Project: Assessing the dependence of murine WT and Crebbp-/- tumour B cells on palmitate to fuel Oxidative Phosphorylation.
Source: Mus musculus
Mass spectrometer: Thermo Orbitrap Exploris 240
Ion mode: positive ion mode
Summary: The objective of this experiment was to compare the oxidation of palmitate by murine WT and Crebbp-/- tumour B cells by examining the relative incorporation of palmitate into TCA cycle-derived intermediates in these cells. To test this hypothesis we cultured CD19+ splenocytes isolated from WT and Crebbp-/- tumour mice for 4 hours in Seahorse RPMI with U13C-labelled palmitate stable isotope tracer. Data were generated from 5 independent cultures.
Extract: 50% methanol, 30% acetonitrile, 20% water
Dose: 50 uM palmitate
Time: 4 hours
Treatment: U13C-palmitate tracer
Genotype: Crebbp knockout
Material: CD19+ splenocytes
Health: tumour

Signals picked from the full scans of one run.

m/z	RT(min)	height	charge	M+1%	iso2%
242.642	9.81	1.0e6	2	25	-
215.094	9.81	2.7e5	-	-	-
347.150	9.81	7.3e4	-	-	-
262.051	9.81	6.6e4	-	-	-
136.062	9.83	5.3e5	-	-	-
618.074	9.83	4.9e5	-	-	-
618.450	9.83	1.7e5	-	-	-
643.927	9.83	1.2e5	-	-	-
628.952	9.83	1.1e5	-	-	-
824.097	9.83	7.2e4	-	-	-
586.977	9.84	1.1e5	-	-	-
240.142	9.84	9.0e4	-	-	-
212.137	9.84	8.8e4	-	-	-
618.575	9.84	7.8e4	-	-	-
375.115	9.84	5.8e4	-	-	-
647.937	9.84	5.7e4	-	-	-
114.066	9.84	5.6e4	-	-	-
88.076	9.86	2.4e5	-	-	-
706.513	9.86	1.8e5	-	-	-
261.037	9.86	6.3e4	-	-	-
654.061	9.86	5.5e4	-	-	-
212.090	9.87	5.3e5	-	-	-
705.940	9.87	2.6e5	-	-	-
559.158	9.87	1.6e5	-	-	-
747.908	9.87	1.0e5	-	-	-
617.823	9.89	4.3e5	-	-	-
823.429	9.89	9.8e4	-	-	-
551.955	9.89	8.2e4	-	-	-
706.083	9.90	3.1e5	-	-	-
744.083	9.90	1.8e5	1	25	-
212.107	9.90	9.2e4	-	-	-
248.097	9.90	5.6e4	-	-	-
706.656	9.92	8.4e4	-	-	-
706.799	9.94	8.1e4	-	-	-
823.596	9.95	1.1e5	-	-	-
741.074	9.95	5.4e4	-	-	-
161.107	9.97	5.3e5	-	-	-
366.211	9.97	7.5e4	-	-	-
706.226	9.98	2.9e5	-	-	-
617.698	9.98	1.6e5	1	33	-
